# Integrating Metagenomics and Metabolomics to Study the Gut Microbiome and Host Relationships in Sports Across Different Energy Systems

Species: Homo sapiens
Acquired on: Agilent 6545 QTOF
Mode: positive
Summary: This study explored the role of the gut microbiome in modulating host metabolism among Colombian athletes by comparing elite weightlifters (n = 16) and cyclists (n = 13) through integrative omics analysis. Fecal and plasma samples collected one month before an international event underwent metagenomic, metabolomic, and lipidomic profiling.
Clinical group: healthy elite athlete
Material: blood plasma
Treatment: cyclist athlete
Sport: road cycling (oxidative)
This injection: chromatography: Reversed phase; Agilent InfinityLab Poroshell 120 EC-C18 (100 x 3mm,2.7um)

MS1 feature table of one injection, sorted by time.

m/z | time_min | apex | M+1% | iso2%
243.139 | 10.04 | 3.6e3 | - | -
95.049 | 10.04 | 2.3e3 | - | -
99.925 | 10.04 | 1.2e3 | - | -
310.236 | 10.06 | 4.3e3 | - | -
222.113 | 10.06 | 1.5e3 | - | -
201.128 | 10.06 | 1.4e3 | - | -
227.201 | 10.06 | 1.4e3 | - | -
187.112 | 10.08 | 1.7e3 | - | -
362.247 | 10.09 | 3.9e3 | 20 | -
121.101 | 10.09 | 1.3e3 | - | -
282.281 | 10.09 | 1.2e3 | - | -
1079.377 | 10.09 | 1.1e3 | - | -
344.280 | 10.11 | 3.2e3 | - | -
272.295 | 10.11 | 1.5e3 | - | -
1079.239 | 10.11 | 1.4e3 | - | -
461.291 | 10.14 | 5.3e3 | 32 | -
158.191 | 10.16 | 1.3e3 | - | -
1079.445 | 10.16 | 1.2e3 | - | -
544.340 | 10.16 | 1.2e3 | - | -
114.091 | 10.16 | 1.1e3 | - | -
518.325 | 10.17 | 4.9e3 | 36 | -
128.951 | 10.17 | 1.6e3 | - | -
370.296 | 10.19 | 6.6e3 | - | -
584.262 | 10.19 | 5.4e3 | - | -
270.347 | 10.19 | 3.2e3 | - | -
1087.249 | 10.19 | 1.2e3 | - | -
415.212 | 10.21 | 6.9e3 | 38 | -
101.060 | 10.21 | 3.7e3 | - | -
396.312 | 10.21 | 2.5e3 | - | -
568.232 | 10.21 | 2.0e3 | - | -
120.089 | 10.21 | 1.8e3 | - | -
583.255 | 10.21 | 1.8e3 | - | -
158.155 | 10.21 | 1.6e3 | - | -
111.044 | 10.21 | 1.5e3 | - | -
1079.067 | 10.21 | 1.3e3 | - | -
1087.384 | 10.21 | 1.2e3 | - | -
1079.184 | 10.21 | 1.1e3 | - | -
119.086 | 10.22 | 6.8e3 | - | -
184.074 | 10.22 | 6.4e3 | - | -
437.193 | 10.22 | 6.1e3 | 20 | -
606.260 | 10.22 | 3.4e3 | - | -
510.278 | 10.22 | 3.2e3 | - | -
453.168 | 10.22 | 2.5e3 | - | -
567.225 | 10.22 | 2.4e3 | - | -
557.197 | 10.22 | 2.2e3 | 54 | -
300.327 | 10.22 | 1.6e3 | - | -
578.265 | 10.22 | 1.4e3 | - | -
1078.999 | 10.22 | 1.2e3 | - | -
429.300 | 10.24 | 3.7e3 | - | -
338.215 | 10.24 | 1.7e3 | - | -
542.325 | 10.26 | 7.2e3 | 40 | -
106.943 | 10.26 | 1.4e3 | - | -
102.947 | 10.26 | 1.3e3 | - | -
520.339 | 10.26 | 1.2e3 | - | -
132.102 | 10.26 | 1.2e3 | - | -
272.295 | 10.29 | 6.4e3 | 14 | -
357.279 | 10.31 | 2.0e3 | - | -
118.097 | 10.31 | 1.3e3 | - | -
512.335 | 10.32 | 3.5e3 | 30 | -
476.277 | 10.32 | 2.2e3 | - | -
520.342 | 10.32 | 1.6e3 | - | -
93.956 | 10.32 | 1.2e3 | - | -
758.619 | 10.32 | 1.1e3 | - | -
282.279 | 10.34 | 4.4e3 | - | -
480.309 | 10.36 | 1.3e3 | - | -
163.074 | 10.36 | 1.2e3 | - | -
284.295 | 10.39 | 1.1e3 | - | -
783.623 | 10.39 | 1.0e3 | - | -
382.272 | 10.41 | 3.6e3 | 27 | -
500.276 | 10.41 | 2.3e3 | - | -
540.305 | 10.41 | 1.8e3 | - | -
564.306 | 10.44 | 2.4e3 | - | -
55.935 | 10.44 | 1.9e3 | - | -
295.227 | 10.44 | 1.4e3 | - | -
77.039 | 10.45 | 3.3e3 | - | -
374.328 | 10.45 | 1.3e3 | - | -
293.211 | 10.45 | 1.2e3 | - | -
415.212 | 10.47 | 2.2e3 | - | -
105.045 | 10.47 | 1.8e3 | - | -
437.194 | 10.47 | 1.4e3 | - | -
242.286 | 10.47 | 1.3e3 | - | -
95.049 | 10.47 | 1.3e3 | - | -
106.086 | 10.49 | 3.0e3 | - | -
360.329 | 10.49 | 1.8e3 | - | -
298.311 | 10.50 | 4.4e3 | 32 | -
255.139 | 10.50 | 3.3e3 | - | -
300.289 | 10.50 | 1.6e3 | - | -
337.275 | 10.50 | 1.5e3 | - | -
509.335 | 10.52 | 2.2e3 | - | -
258.280 | 10.54 | 6.6e3 | - | -
357.279 | 10.54 | 2.9e3 | - | -
314.306 | 10.54 | 2.4e3 | - | -
151.038 | 10.54 | 2.0e3 | - | -
72.946 | 10.54 | 1.4e3 | - | -
121.073 | 10.54 | 1.3e3 | - | -
118.943 | 10.54 | 1.2e3 | - | -
272.296 | 10.55 | 7.4e3 | - | -
452.277 | 10.55 | 2.2e3 | - | -
123.081 | 10.55 | 1.4e3 | - | -
490.354 | 10.55 | 1.1e3 | - | -
360.348 | 10.57 | 6.9e3 | - | -
305.118 | 10.57 | 6.5e3 | 13 | -
281.052 | 10.57 | 2.0e3 | - | -
369.352 | 10.57 | 1.4e3 | - | -
256.300 | 10.59 | 6.9e3 | 21 | -
344.281 | 10.59 | 2.1e3 | - | -
346.010 | 10.59 | 1.3e3 | - | -
98.951 | 10.59 | 1.1e3 | - | -
212.238 | 10.60 | 7.1e3 | 22 | -
332.316 | 10.60 | 2.7e3 | - | -
324.218 | 10.62 | 1.5e3 | - | -
104.107 | 10.64 | 5.3e3 | - | -
516.306 | 10.64 | 5.2e3 | 31 | -
422.328 | 10.64 | 4.3e3 | - | -
184.074 | 10.64 | 4.2e3 | - | -
536.293 | 10.64 | 2.0e3 | - | -
548.244 | 10.64 | 1.7e3 | - | -
583.213 | 10.64 | 1.6e3 | - | -
593.240 | 10.64 | 1.6e3 | - | -
632.278 | 10.64 | 1.5e3 | - | -
584.263 | 10.65 | 5.9e3 | - | -
583.254 | 10.65 | 1.9e3 | - | -
228.269 | 10.65 | 1.6e3 | - | -
281.051 | 10.67 | 5.4e3 | - | -
224.064 | 10.67 | 2.6e3 | - | -
297.083 | 10.67 | 2.5e3 | - | -
282.052 | 10.67 | 2.1e3 | - | -
209.011 | 10.67 | 1.4e3 | - | -
225.061 | 10.67 | 1.3e3 | - | -
207.033 | 10.67 | 1.3e3 | - | -
225.043 | 10.69 | 4.2e3 | - | -
344.317 | 10.69 | 1.5e3 | - | -
67.999 | 10.70 | 1.3e3 | - | -
279.094 | 10.70 | 1.1e3 | - | -
544.340 | 10.72 | 1.4e3 | - | -
299.307 | 10.74 | 1.1e3 | - | -
194.118 | 10.75 | 5.0e3 | 21 | -
107.049 | 10.75 | 3.5e3 | - | -
230.248 | 10.75 | 1.0e3 | - | -
123.117 | 10.77 | 1.1e3 | - | -
296.295 | 10.78 | 5.7e3 | 20 | -
286.310 | 10.78 | 2.0e3 | - | -
579.294 | 10.80 | 5.5e3 | 31 | -
112.099 | 10.80 | 1.3e3 | - | -
295.227 | 10.83 | 3.9e3 | - | -
128.951 | 10.83 | 1.2e3 | - | -
269.118 | 10.87 | 4.0e3 | - | -
409.221 | 10.87 | 1.2e3 | - | -
302.215 | 10.87 | 1.1e3 | - | -
361.274 | 10.88 | 6.1e3 | 34 | -
385.274 | 10.88 | 3.4e3 | - | -
200.201 | 10.88 | 2.3e3 | - | -
442.353 | 10.88 | 1.5e3 | - | -
548.300 | 10.88 | 1.2e3 | - | -
118.097 | 10.88 | 1.2e3 | - | -
619.258 | 10.90 | 6.8e3 | - | -
502.329 | 10.90 | 6.1e3 | 24 | -
1063.634 | 10.90 | 5.1e3 | - | -
609.229 | 10.90 | 5.1e3 | 54 | 47
658.291 | 10.90 | 4.5e3 | 30 | -
574.259 | 10.90 | 4.2e3 | 41 | -
483.250 | 10.90 | 3.1e3 | - | -
630.296 | 10.90 | 2.7e3 | - | -
640.286 | 10.90 | 2.4e3 | - | -
622.266 | 10.90 | 2.0e3 | - | -
677.216 | 10.90 | 2.0e3 | - | -
865.341 | 10.90 | 2.0e3 | - | -
687.245 | 10.90 | 2.0e3 | - | -
642.248 | 10.90 | 2.0e3 | - | -
240.101 | 10.90 | 1.6e3 | - | -
615.263 | 10.90 | 1.2e3 | - | -
627.297 | 10.90 | 1.1e3 | - | -
674.263 | 10.90 | 1.0e3 | - | -
1001.657 | 10.92 | 2.1e3 | - | -
339.345 | 10.92 | 1.3e3 | - | -
590.322 | 10.93 | 3.3e3 | - | -
399.330 | 10.93 | 3.1e3 | - | -
483.371 | 10.93 | 3.0e3 | - | -
386.327 | 10.93 | 2.4e3 | - | -
606.297 | 10.93 | 1.6e3 | - | -
820.525 | 10.93 | 1.5e3 | - | -
242.284 | 10.93 | 1.2e3 | - | -
224.129 | 10.95 | 5.0e3 | - | -
582.298 | 10.95 | 3.0e3 | - | -
586.309 | 10.95 | 2.1e3 | - | -
633.228 | 10.95 | 1.9e3 | - | -
598.260 | 10.95 | 1.7e3 | - | -
140.068 | 10.95 | 1.4e3 | - | -
119.089 | 10.95 | 1.4e3 | - | -
158.154 | 10.95 | 1.3e3 | - | -
235.206 | 10.97 | 1.6e3 | - | -
494.324 | 11.00 | 6.6e3 | 32 | -
295.228 | 11.00 | 2.3e3 | - | -
397.311 | 11.02 | 1.6e3 | - | -
300.291 | 11.02 | 1.5e3 | - | -
135.117 | 11.02 | 1.2e3 | - | -
219.175 | 11.03 | 2.5e3 | - | -
441.264 | 11.03 | 1.6e3 | - | -
118.107 | 11.03 | 1.0e3 | - | -
121.101 | 11.05 | 1.1e3 | - | -
